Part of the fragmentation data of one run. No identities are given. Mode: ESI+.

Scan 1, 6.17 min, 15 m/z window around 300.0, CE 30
{"peaks": [[300.063, 25], [299.061, 100], [293.174, 8], [283.030, 26], [279.231, 8], [266.997, 13], [237.112, 11], [218.869, 27], [135.116, 9], [123.117, 12], [121.101, 13], [109.101, 24], [107.086, 13], [97.101, 11], [97.065, 8], [95.086, 32], [93.070, 14], [93.037, 37], [91.058, 16], [85.102, 9], [83.086, 18], [81.070, 25], [75.027, 10], [71.086, 19], [69.070, 27], [67.055, 17], [57.071, 46], [55.055, 13]]}

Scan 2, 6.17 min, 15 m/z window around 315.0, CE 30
{"peaks": [[315.280, 4], [314.277, 20], [313.273, 100], [257.248, 4], [239.237, 4], [237.113, 5], [209.117, 4], [123.117, 3], [111.117, 3], [109.101, 7], [105.073, 2], [97.101, 5], [95.086, 15], [93.037, 9], [91.058, 6], [85.102, 17], [83.086, 10], [81.070, 10], [77.042, 5], [75.027, 4], [71.086, 27], [69.071, 7], [67.055, 6], [61.011, 3], [58.074, 2], [57.071, 38], [57.034, 14], [55.055, 4]]}

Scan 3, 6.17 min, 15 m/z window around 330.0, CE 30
{"peaks": [[327.296, 4], [326.295, 11], [325.292, 43], [314.276, 2], [313.274, 11], [239.237, 6], [123.117, 3], [115.058, 2], [111.047, 2], [109.101, 4], [97.101, 2], [95.086, 7], [95.034, 3], [94.036, 4], [93.037, 100], [85.102, 6], [83.086, 5], [81.070, 5], [77.042, 2], [77.024, 2], [76.026, 2], [75.027, 45], [71.086, 8], [69.070, 5], [67.055, 3], [62.990, 3], [57.071, 12], [55.055, 3]]}

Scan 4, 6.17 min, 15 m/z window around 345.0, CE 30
{"peaks": [[343.338, 9], [331.326, 6], [330.326, 21], [329.323, 80], [323.276, 9], [145.104, 5], [133.104, 5], [119.089, 7], [111.117, 6], [105.073, 22], [97.102, 11], [95.086, 7], [95.016, 5], [93.037, 100], [91.058, 58], [83.086, 9], [81.070, 7], [79.021, 16], [77.042, 58], [75.027, 42], [73.047, 18], [71.086, 8], [69.071, 11], [67.055, 6], [61.011, 22], [59.032, 21], [57.071, 11], [55.055, 5]]}

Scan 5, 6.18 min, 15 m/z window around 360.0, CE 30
{"peaks": [[357.278, 3], [355.268, 4], [354.269, 28], [353.266, 100], [323.276, 7], [300.409, 2], [157.102, 2], [137.060, 3], [133.064, 2], [109.101, 4], [107.052, 7], [103.217, 2], [100.687, 2], [95.086, 5], [95.034, 2], [93.037, 23], [91.058, 3], [83.085, 2], [81.070, 2], [75.027, 9], [69.071, 3], [62.937, 2], [57.071, 4], [57.034, 3], [56.279, 2], [55.055, 4], [52.299, 2]]}

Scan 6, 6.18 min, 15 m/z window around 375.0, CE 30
{"peaks": [[371.294, 18], [370.308, 10], [369.301, 22], [368.336, 19], [363.307, 29], [355.070, 18], [285.009, 17], [239.236, 26], [195.123, 13], [137.059, 10], [123.117, 16], [109.101, 25], [97.101, 18], [95.086, 36], [95.016, 29], [93.037, 100], [91.058, 58], [89.060, 14], [85.102, 12], [83.086, 20], [81.070, 36], [75.027, 32], [73.047, 11], [71.086, 20], [69.070, 24], [67.055, 20], [57.071, 33], [55.055, 11]]}

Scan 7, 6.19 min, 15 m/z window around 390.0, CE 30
{"peaks": [[385.337, 20], [384.236, 25], [292.173, 21], [197.201, 30], [195.122, 64], [169.035, 24], [167.055, 38], [167.033, 18], [149.023, 100], [133.086, 23], [123.117, 20], [119.086, 17], [109.101, 29], [109.032, 20], [107.086, 15], [107.053, 23], [105.070, 16], [95.086, 41], [93.037, 49], [89.060, 55], [83.086, 26], [81.070, 36], [75.027, 18], [71.086, 27], [69.070, 38], [67.055, 20], [57.071, 42], [55.055, 19]]}

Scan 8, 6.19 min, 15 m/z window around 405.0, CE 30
{"peaks": [[405.293, 15], [404.283, 25], [403.279, 71], [399.302, 29], [391.341, 19], [195.122, 100], [191.118, 14], [171.014, 20], [169.035, 18], [133.086, 24], [123.117, 14], [121.101, 14], [109.101, 27], [107.086, 13], [107.052, 19], [97.102, 13], [95.086, 37], [93.037, 40], [89.060, 59], [83.086, 23], [81.070, 31], [80.948, 30], [75.027, 17], [71.086, 27], [69.071, 35], [67.055, 14], [57.071, 35], [55.055, 16]]}

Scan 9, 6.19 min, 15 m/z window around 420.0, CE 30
{"peaks": [[419.315, 14], [414.332, 13], [413.325, 41], [239.148, 26], [185.029, 21], [184.948, 19], [182.951, 45], [171.013, 25], [169.035, 12], [167.056, 14], [149.023, 79], [127.148, 13], [123.117, 13], [121.101, 15], [119.086, 81], [109.101, 29], [95.086, 37], [93.037, 63], [89.060, 25], [85.102, 59], [83.086, 28], [81.070, 25], [80.948, 14], [75.027, 22], [71.086, 100], [69.071, 26], [67.055, 17], [57.071, 63]]}

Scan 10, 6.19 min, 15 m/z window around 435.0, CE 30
{"peaks": [[431.209, 49], [385.202, 53], [347.187, 23], [329.178, 28], [314.276, 23], [313.273, 100], [239.148, 85], [226.951, 39], [192.979, 71], [185.030, 26], [171.013, 23], [164.984, 77], [148.989, 21], [146.974, 29], [133.086, 33], [109.101, 38], [95.086, 32], [93.037, 33], [90.977, 47], [89.060, 75], [85.102, 22], [83.086, 26], [81.070, 36], [71.086, 34], [69.071, 38], [67.055, 20], [57.071, 52], [55.055, 21]]}

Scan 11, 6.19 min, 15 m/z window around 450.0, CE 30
{"peaks": [[445.164, 18], [444.341, 7], [443.337, 16], [435.371, 24], [428.133, 24], [240.152, 11], [239.149, 92], [185.030, 10], [171.014, 9], [149.023, 18], [133.086, 48], [123.117, 9], [121.101, 8], [109.101, 13], [107.086, 8], [95.086, 14], [93.037, 30], [91.058, 12], [89.060, 100], [85.102, 9], [83.086, 11], [81.070, 15], [80.948, 11], [75.027, 10], [71.086, 10], [69.071, 15], [57.071, 13], [55.055, 8]]}

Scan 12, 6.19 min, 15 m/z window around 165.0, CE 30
{"peaks": [[163.112, 60], [163.039, 73], [161.096, 100], [158.154, 41], [153.091, 24], [150.969, 37], [132.959, 71], [123.080, 56], [122.974, 75], [119.951, 29], [114.948, 21], [109.101, 24], [109.065, 70], [108.959, 29], [107.086, 32], [105.070, 27], [104.964, 78], [95.086, 27], [95.050, 29], [93.070, 27], [90.948, 65], [89.071, 44], [83.086, 21], [81.070, 39], [72.938, 35], [72.044, 36], [56.942, 22], [51.940, 22]]}

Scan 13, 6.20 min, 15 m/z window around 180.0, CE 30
{"peaks": [[180.101, 44], [179.106, 47], [178.107, 45], [177.956, 49], [175.148, 41], [173.079, 44], [163.977, 66], [159.013, 67], [150.951, 55], [149.023, 72], [137.096, 42], [132.959, 100], [123.081, 86], [121.101, 73], [119.951, 61], [119.086, 50], [109.101, 46], [107.086, 51], [105.034, 77], [102.948, 41], [95.086, 80], [93.070, 50], [91.055, 39], [81.070, 67], [73.029, 42], [69.071, 45], [67.055, 46], [51.941, 64]]}

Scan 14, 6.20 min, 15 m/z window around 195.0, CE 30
{"peaks": [[195.174, 33], [194.117, 71], [193.159, 29], [193.122, 32], [191.142, 32], [187.009, 27], [167.070, 27], [139.112, 52], [137.096, 34], [135.117, 41], [135.044, 41], [123.081, 27], [121.101, 44], [119.085, 34], [111.117, 36], [109.101, 45], [109.065, 36], [107.086, 45], [95.086, 68], [95.050, 47], [93.070, 42], [89.060, 73], [83.086, 38], [81.070, 44], [74.097, 100], [69.071, 78], [57.071, 55], [55.055, 34]]}

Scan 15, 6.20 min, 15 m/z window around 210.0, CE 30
{"peaks": [[209.153, 49], [209.116, 43], [202.964, 84], [201.024, 51], [192.961, 25], [191.143, 24], [177.956, 30], [171.014, 33], [163.977, 25], [158.027, 59], [149.023, 98], [141.000, 100], [123.081, 24], [121.101, 34], [119.086, 29], [109.101, 35], [107.086, 42], [97.065, 27], [95.086, 57], [95.050, 60], [93.070, 29], [83.086, 27], [81.070, 52], [69.071, 48], [67.055, 35], [57.071, 65], [55.055, 24], [53.039, 27]]}

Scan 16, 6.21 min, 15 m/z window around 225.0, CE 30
{"peaks": [[225.043, 100], [224.128, 60], [223.063, 13], [222.112, 11], [219.046, 22], [215.040, 14], [192.962, 10], [165.055, 27], [141.000, 23], [123.081, 12], [121.101, 11], [121.065, 13], [109.101, 21], [107.086, 12], [95.086, 24], [95.050, 30], [93.070, 31], [91.054, 10], [90.977, 18], [83.086, 13], [81.070, 22], [79.055, 13], [69.071, 15], [67.055, 14], [58.066, 12], [57.071, 21], [55.055, 11], [53.039, 13]]}

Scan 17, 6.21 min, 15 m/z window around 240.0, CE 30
{"peaks": [[240.073, 16], [239.070, 100], [238.061, 5], [237.079, 12], [237.054, 7], [235.169, 4], [226.894, 6], [223.063, 4], [123.117, 6], [121.102, 2], [121.029, 5], [109.101, 7], [107.086, 2], [105.034, 4], [97.102, 3], [95.086, 13], [93.070, 3], [91.058, 2], [89.060, 3], [85.102, 7], [83.086, 6], [81.070, 11], [71.086, 14], [69.071, 6], [67.055, 6], [58.066, 12], [57.071, 24], [55.055, 3]]}

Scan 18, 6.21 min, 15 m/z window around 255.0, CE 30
{"peaks": [[251.128, 19], [249.184, 43], [237.112, 17], [218.869, 30], [209.117, 33], [135.117, 18], [123.117, 20], [121.101, 21], [119.086, 14], [109.101, 41], [107.086, 24], [98.985, 24], [97.102, 23], [97.065, 16], [95.086, 71], [93.070, 22], [93.037, 20], [88.076, 31], [85.102, 17], [83.086, 30], [81.070, 51], [71.086, 45], [71.050, 16], [69.071, 49], [67.055, 34], [57.071, 100], [55.055, 32], [51.941, 23]]}

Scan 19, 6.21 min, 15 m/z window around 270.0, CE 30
{"peaks": [[270.279, 38], [267.212, 22], [265.252, 22], [236.879, 21], [220.885, 22], [218.868, 63], [135.117, 18], [123.117, 27], [121.101, 33], [119.086, 19], [111.117, 18], [109.101, 48], [107.086, 26], [97.102, 31], [95.086, 77], [93.070, 22], [93.037, 22], [88.076, 34], [85.102, 32], [83.086, 56], [81.070, 60], [71.086, 54], [70.066, 17], [69.071, 65], [67.055, 33], [57.071, 100], [55.055, 35], [51.941, 26]]}

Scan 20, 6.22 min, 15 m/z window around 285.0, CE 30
{"peaks": [[284.295, 24], [283.284, 12], [283.262, 15], [282.279, 100], [265.252, 19], [247.242, 19], [220.885, 11], [218.868, 21], [149.133, 13], [149.023, 17], [135.117, 22], [123.117, 14], [121.101, 18], [111.117, 16], [109.101, 27], [107.086, 17], [100.076, 12], [97.102, 38], [97.065, 13], [95.086, 43], [93.070, 16], [83.086, 43], [81.070, 35], [71.086, 27], [69.071, 53], [67.055, 22], [57.071, 45], [55.055, 27]]}

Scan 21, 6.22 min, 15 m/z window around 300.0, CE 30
{"peaks": [[300.061, 33], [299.061, 100], [283.030, 26], [267.000, 14], [218.868, 26], [135.117, 15], [123.117, 14], [121.101, 21], [109.101, 28], [107.086, 13], [105.070, 13], [97.102, 15], [97.065, 14], [95.086, 33], [93.070, 14], [93.037, 46], [91.059, 20], [90.977, 12], [85.102, 12], [83.086, 25], [81.070, 32], [75.027, 14], [71.086, 18], [69.071, 31], [67.055, 16], [57.071, 60], [55.055, 19], [51.941, 15]]}

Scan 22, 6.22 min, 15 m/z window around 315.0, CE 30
{"peaks": [[315.280, 3], [314.277, 23], [313.273, 100], [257.248, 4], [239.237, 3], [237.112, 4], [209.117, 7], [123.117, 4], [111.117, 2], [109.101, 9], [103.076, 2], [97.101, 6], [95.086, 16], [93.037, 10], [91.058, 7], [89.060, 3], [85.102, 14], [83.086, 9], [81.070, 10], [77.042, 6], [75.027, 5], [73.047, 2], [71.086, 28], [69.071, 8], [67.055, 6], [57.071, 38], [57.034, 13], [55.055, 4]]}

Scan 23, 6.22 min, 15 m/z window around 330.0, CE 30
{"peaks": [[327.295, 3], [326.295, 12], [325.292, 47], [313.273, 7], [297.262, 2], [239.237, 3], [115.057, 2], [111.047, 2], [109.101, 3], [107.052, 2], [97.102, 2], [95.086, 7], [95.034, 3], [94.036, 5], [93.037, 100], [85.102, 3], [83.086, 4], [81.070, 3], [77.042, 2], [77.024, 2], [76.026, 2], [75.027, 44], [71.086, 5], [69.071, 3], [67.055, 2], [62.990, 2], [57.071, 6], [55.055, 2]]}

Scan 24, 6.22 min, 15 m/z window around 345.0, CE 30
{"peaks": [[343.339, 12], [331.328, 6], [330.326, 25], [329.323, 94], [323.276, 11], [145.104, 7], [133.104, 6], [119.089, 8], [111.117, 8], [105.073, 20], [97.102, 11], [95.086, 5], [93.037, 100], [91.058, 58], [85.102, 5], [83.086, 9], [81.070, 6], [79.022, 15], [77.042, 55], [75.027, 47], [73.047, 17], [71.086, 8], [69.070, 10], [67.055, 5], [61.011, 22], [59.032, 18], [57.071, 12], [55.055, 6]]}

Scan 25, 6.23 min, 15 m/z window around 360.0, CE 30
{"peaks": [[355.307, 2], [355.269, 4], [354.269, 30], [353.266, 100], [345.318, 3], [325.291, 3], [324.278, 3], [323.278, 10], [226.951, 4], [147.117, 3], [137.060, 3], [109.101, 6], [107.052, 12], [97.101, 3], [95.086, 8], [94.037, 4], [93.037, 46], [91.058, 3], [90.977, 3], [83.086, 6], [81.070, 6], [80.948, 3], [75.027, 17], [71.086, 4], [69.070, 5], [67.055, 4], [57.071, 8], [55.055, 5]]}

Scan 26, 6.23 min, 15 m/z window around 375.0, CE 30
{"peaks": [[371.296, 16], [369.317, 21], [368.336, 23], [364.308, 9], [363.307, 26], [355.070, 15], [285.009, 11], [239.238, 13], [195.122, 12], [123.117, 11], [109.101, 24], [107.086, 10], [97.102, 13], [95.086, 34], [95.016, 25], [93.037, 100], [91.058, 46], [89.060, 14], [85.102, 10], [83.086, 20], [81.070, 24], [75.027, 33], [73.047, 10], [71.086, 16], [69.070, 24], [67.055, 15], [57.071, 26], [55.055, 18]]}

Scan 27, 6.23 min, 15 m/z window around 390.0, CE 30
{"peaks": [[385.337, 21], [384.234, 26], [383.334, 16], [292.172, 20], [197.201, 35], [195.123, 50], [169.035, 22], [167.055, 45], [149.023, 100], [133.086, 18], [123.117, 20], [119.086, 19], [109.102, 28], [109.032, 23], [107.086, 16], [107.053, 27], [105.070, 23], [97.102, 17], [95.086, 40], [93.037, 51], [89.060, 40], [83.086, 23], [81.070, 37], [71.086, 41], [69.071, 39], [67.055, 22], [57.071, 41], [55.055, 20]]}

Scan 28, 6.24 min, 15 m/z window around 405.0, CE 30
{"peaks": [[403.279, 79], [399.352, 23], [399.310, 40], [195.123, 100], [191.118, 30], [171.014, 30], [169.035, 29], [167.055, 38], [133.086, 25], [123.117, 34], [123.081, 27], [109.101, 44], [107.086, 27], [107.053, 42], [97.101, 29], [95.086, 60], [93.037, 72], [89.060, 90], [85.102, 22], [83.086, 44], [81.070, 57], [80.948, 49], [75.027, 28], [71.086, 38], [69.071, 63], [67.055, 28], [57.071, 66], [55.055, 31]]}

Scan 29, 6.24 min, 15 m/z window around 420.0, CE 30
{"peaks": [[417.333, 14], [413.330, 31], [239.149, 23], [185.030, 23], [182.951, 27], [171.015, 24], [167.056, 13], [149.023, 82], [133.086, 12], [123.117, 15], [119.086, 92], [109.101, 32], [107.086, 18], [107.053, 14], [97.102, 13], [95.086, 32], [93.037, 70], [89.060, 33], [85.102, 55], [83.086, 19], [81.070, 23], [80.948, 16], [75.027, 22], [71.086, 100], [69.071, 32], [67.055, 17], [57.071, 64], [55.055, 18]]}

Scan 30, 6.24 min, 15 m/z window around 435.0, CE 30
{"peaks": [[431.207, 43], [385.203, 50], [347.188, 26], [329.176, 35], [313.274, 100], [239.149, 88], [192.979, 58], [185.030, 37], [171.014, 29], [164.984, 76], [159.065, 33], [148.989, 23], [146.974, 24], [133.086, 47], [123.117, 27], [109.101, 50], [97.101, 21], [95.086, 43], [93.037, 54], [90.977, 50], [89.060, 91], [83.086, 31], [81.071, 36], [71.086, 33], [69.070, 50], [67.055, 22], [57.071, 42], [55.055, 21]]}

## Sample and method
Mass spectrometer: Thermo Q Exactive Orbitrap
This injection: method: positive ion mode, C18 reversed phase; run type: standard; material: small molecule standard mixes; sample source: standards (STD); pulldowngroup: standards
Project: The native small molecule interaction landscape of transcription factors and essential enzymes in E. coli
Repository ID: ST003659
